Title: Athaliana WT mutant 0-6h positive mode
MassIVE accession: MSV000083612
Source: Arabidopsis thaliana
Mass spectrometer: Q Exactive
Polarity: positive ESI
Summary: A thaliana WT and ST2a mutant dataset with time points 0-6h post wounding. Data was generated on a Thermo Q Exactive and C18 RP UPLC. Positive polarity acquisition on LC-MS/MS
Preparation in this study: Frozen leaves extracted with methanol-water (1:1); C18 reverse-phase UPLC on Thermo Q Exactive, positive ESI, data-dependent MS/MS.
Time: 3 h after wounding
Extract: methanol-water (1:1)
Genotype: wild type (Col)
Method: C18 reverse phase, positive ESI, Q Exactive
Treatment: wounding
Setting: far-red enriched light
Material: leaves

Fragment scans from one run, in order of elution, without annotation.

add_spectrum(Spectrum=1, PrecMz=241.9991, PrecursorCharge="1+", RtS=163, MZ=[84.960, 98.978, 116.989, 134.999, 144.983, 153.010, 162.994, 172.978, 190.989, 200.973, 218.984], RelativeIntensity=[5, 4, 15, 50, 11, 16, 56, 7, 41, 25, 100])

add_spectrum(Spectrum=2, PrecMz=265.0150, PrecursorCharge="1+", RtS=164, MZ=[98.978, 116.989, 134.999, 144.983, 153.010, 162.994, 172.978, 190.989, 200.973, 218.984], RelativeIntensity=[5, 16, 41, 12, 8, 45, 8, 41, 25, 100])

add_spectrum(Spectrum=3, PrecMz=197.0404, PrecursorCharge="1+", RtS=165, MZ=[68.983, 82.014, 86.993, 100.025, 105.004, 110.009, 118.035, 128.019, 146.030], RelativeIntensity=[22, 16, 31, 39, 28, 13, 8, 100, 14])

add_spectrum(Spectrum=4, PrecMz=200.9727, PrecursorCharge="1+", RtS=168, MZ=[56.965, 84.960, 102.971, 105.004, 116.989, 120.981, 131.997, 134.999, 144.983, 150.007, 153.009, 162.994, 174.007, 183.008, 190.989, 200.973], RelativeIntensity=[20, 100, 14, 5, 8, 4, 7, 44, 8, 4, 17, 45, 6, 8, 22, 11])

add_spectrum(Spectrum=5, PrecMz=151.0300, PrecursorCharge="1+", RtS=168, MZ=[68.983, 69.984, 82.014, 83.015, 83.018, 86.993, 87.994, 92.950, 100.025, 101.026, 101.028, 105.004, 106.004, 110.009, 111.010, 111.012, 119.036, 128.019, 129.020, 147.030], RelativeIntensity=[38, 100, 17, 66, 9, 24, 67, 5, 15, 56, 8, 7, 18, 7, 38, 6, 5, 20, 86, 5])

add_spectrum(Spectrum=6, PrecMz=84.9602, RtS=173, MZ=[56.966, 71.953, 84.960], RelativeIntensity=[97, 16, 100])

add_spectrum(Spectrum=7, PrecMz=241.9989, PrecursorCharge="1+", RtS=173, MZ=[84.960, 98.978, 116.989, 126.973, 134.999, 144.983, 162.994, 172.978, 190.989, 200.973, 218.984], RelativeIntensity=[5, 16, 30, 8, 30, 20, 39, 12, 38, 28, 100])

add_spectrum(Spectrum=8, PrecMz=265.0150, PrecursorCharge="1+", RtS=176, MZ=[98.978, 116.989, 126.973, 134.999, 144.983, 162.994, 172.978, 190.989, 200.973, 218.984], RelativeIntensity=[15, 28, 6, 28, 18, 40, 12, 36, 26, 100])

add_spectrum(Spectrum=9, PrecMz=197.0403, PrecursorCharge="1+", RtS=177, MZ=[68.983, 82.014, 86.993, 100.025, 105.004, 110.009, 128.019, 146.030], RelativeIntensity=[43, 27, 33, 32, 13, 24, 100, 9])

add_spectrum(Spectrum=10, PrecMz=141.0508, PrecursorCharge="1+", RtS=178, MZ=[55.055, 55.946, 56.965, 58.961, 71.941, 82.014, 82.066, 96.972, 99.936, 100.025, 103.924, 112.967, 117.946, 118.035, 118.948, 135.956, 136.027], RelativeIntensity=[5, 100, 25, 9, 7, 15, 6, 28, 32, 42, 6, 27, 45, 8, 6, 9, 5])

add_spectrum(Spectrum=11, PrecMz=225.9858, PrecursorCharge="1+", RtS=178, MZ=[56.965, 84.960, 86.993, 91.055, 97.992, 102.971, 105.004, 116.002, 118.986, 131.055, 132.051, 136.997, 143.997, 146.981, 155.007, 157.035, 158.030, 162.007, 164.991, 174.976, 175.045, 185.023, 185.030, 185.041, 192.986, 202.971, 203.040, 220.981], RelativeIntensity=[20, 100, 5, 9, 5, 14, 6, 7, 19, 5, 5, 77, 5, 12, 28, 5, 5, 19, 65, 6, 5, 5, 5, 11, 35, 26, 8, 90])

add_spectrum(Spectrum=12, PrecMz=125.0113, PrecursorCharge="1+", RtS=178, MZ=[56.965, 60.958, 70.980, 83.976, 84.012, 84.960, 88.953, 88.991, 100.025, 102.022, 106.963, 107.001, 120.033], RelativeIntensity=[9, 19, 5, 4, 17, 5, 100, 8, 5, 67, 13, 11, 22])

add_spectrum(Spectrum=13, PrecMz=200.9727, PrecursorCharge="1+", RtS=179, MZ=[56.965, 68.983, 84.960, 86.993, 98.978, 102.971, 113.987, 116.989, 131.997, 134.999, 144.983, 153.009, 162.994, 172.978, 174.007, 183.008, 190.989, 200.973], RelativeIntensity=[16, 4, 100, 5, 6, 11, 4, 19, 7, 51, 12, 16, 53, 6, 5, 10, 32, 13])

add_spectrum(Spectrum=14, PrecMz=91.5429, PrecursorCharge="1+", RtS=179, MZ=[56.965, 58.961, 59.962, 62.024, 71.030, 80.017, 80.035, 82.014], RelativeIntensity=[72, 100, 5, 28, 93, 7, 11, 25])

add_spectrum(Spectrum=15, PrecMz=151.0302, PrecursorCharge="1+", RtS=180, MZ=[68.983, 69.984, 82.014, 83.015, 83.018, 86.993, 87.994, 92.950, 100.025, 101.026, 101.028, 105.004, 106.004, 110.009, 111.010, 111.012, 119.036, 128.019, 129.020, 147.030], RelativeIntensity=[34, 100, 15, 62, 9, 22, 64, 5, 13, 54, 8, 7, 17, 7, 34, 7, 4, 17, 81, 5])

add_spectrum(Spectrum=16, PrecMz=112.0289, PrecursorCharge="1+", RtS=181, MZ=[56.965, 70.980, 84.012, 84.081, 88.991, 102.022, 107.001], RelativeIntensity=[12, 76, 22, 16, 100, 54, 82])

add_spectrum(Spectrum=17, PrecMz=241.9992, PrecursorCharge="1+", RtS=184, MZ=[84.960, 98.978, 116.989, 134.999, 144.983, 153.009, 162.994, 172.978, 190.989, 200.973, 218.984], RelativeIntensity=[6, 7, 23, 46, 15, 10, 52, 8, 38, 24, 100])

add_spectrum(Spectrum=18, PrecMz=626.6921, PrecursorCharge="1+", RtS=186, MZ=[122.925, 206.886, 290.847], RelativeIntensity=[95, 100, 10])

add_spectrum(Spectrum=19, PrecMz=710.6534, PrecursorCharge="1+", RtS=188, MZ=[122.925, 206.886, 290.847], RelativeIntensity=[91, 100, 20])

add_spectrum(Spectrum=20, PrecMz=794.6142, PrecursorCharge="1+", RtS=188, MZ=[122.925, 206.886, 222.988, 290.847], RelativeIntensity=[86, 100, 7, 32])

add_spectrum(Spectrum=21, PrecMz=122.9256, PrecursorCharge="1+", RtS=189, MZ=[54.035, 68.050, 69.045, 79.055, 80.050, 81.045, 83.061, 96.045, 96.056, 101.026, 107.061, 112.040], RelativeIntensity=[40, 27, 58, 27, 44, 53, 48, 100, 30, 33, 34, 91])

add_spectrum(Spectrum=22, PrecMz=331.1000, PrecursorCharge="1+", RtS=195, MZ=[56.965, 97.992, 116.002, 124.007, 142.018, 159.044, 160.028, 185.023, 203.034, 221.044, 313.082, 314.066], RelativeIntensity=[46, 5, 6, 19, 100, 6, 63, 6, 73, 22, 25, 8])

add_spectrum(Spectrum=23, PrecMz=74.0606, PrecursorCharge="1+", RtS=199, MZ=[56.050, 57.034, 74.061], RelativeIntensity=[39, 16, 100])

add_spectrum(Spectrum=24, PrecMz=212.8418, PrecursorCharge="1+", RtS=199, MZ=[51.958, 55.055, 64.006, 67.055, 69.071, 71.914, 81.070, 83.086, 84.960, 88.076, 91.055, 93.037, 93.070, 95.049, 95.086, 97.065, 111.044, 123.033, 134.074, 212.842], RelativeIntensity=[4, 9, 3, 4, 5, 3, 8, 5, 11, 10, 5, 8, 8, 5, 5, 4, 5, 4, 4, 100])

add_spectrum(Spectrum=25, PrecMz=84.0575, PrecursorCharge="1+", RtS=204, MZ=[56.050, 84.056], RelativeIntensity=[58, 100])

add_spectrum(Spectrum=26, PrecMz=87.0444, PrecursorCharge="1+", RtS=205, MZ=[52.055, 69.020, 69.034, 69.045, 70.066, 72.004, 84.953, 87.045], RelativeIntensity=[6, 6, 18, 7, 19, 7, 6, 100])

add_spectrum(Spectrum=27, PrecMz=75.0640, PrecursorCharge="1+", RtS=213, MZ=[51.343, 51.562, 54.084, 56.898, 57.034, 57.045, 57.053, 58.029, 72.067, 73.187, 75.064], RelativeIntensity=[5, 5, 5, 5, 15, 58, 41, 100, 6, 6, 47])

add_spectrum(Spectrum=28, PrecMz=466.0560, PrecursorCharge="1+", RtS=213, MZ=[123.941, 185.042, 203.053, 365.105, 381.079], RelativeIntensity=[5, 21, 37, 100, 8])

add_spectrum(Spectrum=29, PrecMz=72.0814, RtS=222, MZ=[53.039, 55.019, 55.055, 57.058, 72.081], RelativeIntensity=[2, 2, 47, 14, 100])

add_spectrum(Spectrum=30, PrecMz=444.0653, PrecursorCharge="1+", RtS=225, MZ=[56.965, 84.960, 98.976, 110.976, 116.986, 128.986, 134.997, 140.986, 143.001, 146.996, 158.996, 161.012, 170.996, 177.007, 189.007, 201.007, 216.911, 219.018, 231.017, 237.028, 243.017, 261.028, 264.002, 279.039, 282.013, 291.038, 300.024, 321.049], RelativeIntensity=[35, 7, 100, 46, 51, 62, 12, 13, 6, 33, 25, 6, 47, 13, 34, 24, 15, 19, 5, 8, 11, 46, 14, 14, 51, 5, 14, 9])

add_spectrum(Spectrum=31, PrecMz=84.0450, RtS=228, MZ=[56.050, 84.045], RelativeIntensity=[24, 100])

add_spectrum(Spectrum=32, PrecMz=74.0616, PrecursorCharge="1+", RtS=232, MZ=[50.846, 53.188, 54.045, 55.081, 56.108, 56.965, 57.034, 57.045, 57.053, 57.940, 58.029], RelativeIntensity=[5, 4, 5, 4, 4, 73, 8, 59, 43, 5, 100])

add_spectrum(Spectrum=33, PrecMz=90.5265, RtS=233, MZ=[56.965, 79.019], RelativeIntensity=[100, 11])

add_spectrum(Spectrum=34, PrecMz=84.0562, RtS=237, MZ=[56.050, 84.056], RelativeIntensity=[32, 100])

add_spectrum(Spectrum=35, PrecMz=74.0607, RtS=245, MZ=[52.803, 56.050, 57.034, 59.172, 60.113, 64.338, 67.939, 74.061], RelativeIntensity=[4, 74, 21, 3, 4, 4, 4, 100])

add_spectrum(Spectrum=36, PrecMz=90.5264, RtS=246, MZ=[56.965, 70.013, 79.018], RelativeIntensity=[100, 5, 10])

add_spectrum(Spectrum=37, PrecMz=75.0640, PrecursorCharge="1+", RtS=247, MZ=[56.965, 57.034, 57.045, 57.054, 58.029, 58.164, 60.059, 70.131, 75.064], RelativeIntensity=[90, 8, 60, 17, 100, 4, 4, 4, 31])

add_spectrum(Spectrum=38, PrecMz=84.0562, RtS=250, MZ=[56.050, 84.056], RelativeIntensity=[28, 100])

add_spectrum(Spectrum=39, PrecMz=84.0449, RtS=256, MZ=[56.050, 84.045], RelativeIntensity=[24, 100])

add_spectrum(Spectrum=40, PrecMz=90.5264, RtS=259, MZ=[56.965, 70.013, 79.018], RelativeIntensity=[100, 4, 12])

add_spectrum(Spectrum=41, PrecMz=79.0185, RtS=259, MZ=[56.965, 58.505, 63.998, 67.511, 79.022], RelativeIntensity=[100, 8, 9, 32, 10])

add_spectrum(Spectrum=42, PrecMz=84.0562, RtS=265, MZ=[56.050, 84.056], RelativeIntensity=[28, 100])

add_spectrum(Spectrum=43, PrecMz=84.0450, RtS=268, MZ=[56.050, 84.045], RelativeIntensity=[25, 100])

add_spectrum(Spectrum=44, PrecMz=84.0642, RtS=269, MZ=[56.050], RelativeIntensity=[100])

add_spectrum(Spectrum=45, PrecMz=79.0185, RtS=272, MZ=[56.965, 58.505, 63.998, 67.511, 79.022], RelativeIntensity=[100, 7, 10, 25, 12])

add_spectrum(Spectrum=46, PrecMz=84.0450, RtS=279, MZ=[56.050, 84.045], RelativeIntensity=[19, 100])

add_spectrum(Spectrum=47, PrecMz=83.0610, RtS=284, MZ=[51.924, 55.055, 55.936, 56.050, 83.061], RelativeIntensity=[5, 18, 5, 14, 100])

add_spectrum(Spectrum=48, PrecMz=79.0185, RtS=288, MZ=[56.965, 58.505, 63.998, 67.511, 79.022], RelativeIntensity=[100, 6, 11, 23, 10])

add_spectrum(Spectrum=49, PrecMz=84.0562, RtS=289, MZ=[56.050, 84.056], RelativeIntensity=[27, 100])

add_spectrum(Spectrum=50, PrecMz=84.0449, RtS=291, MZ=[56.050, 84.045], RelativeIntensity=[19, 100])

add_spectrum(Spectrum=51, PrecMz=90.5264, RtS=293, MZ=[56.965, 79.018], RelativeIntensity=[100, 10])
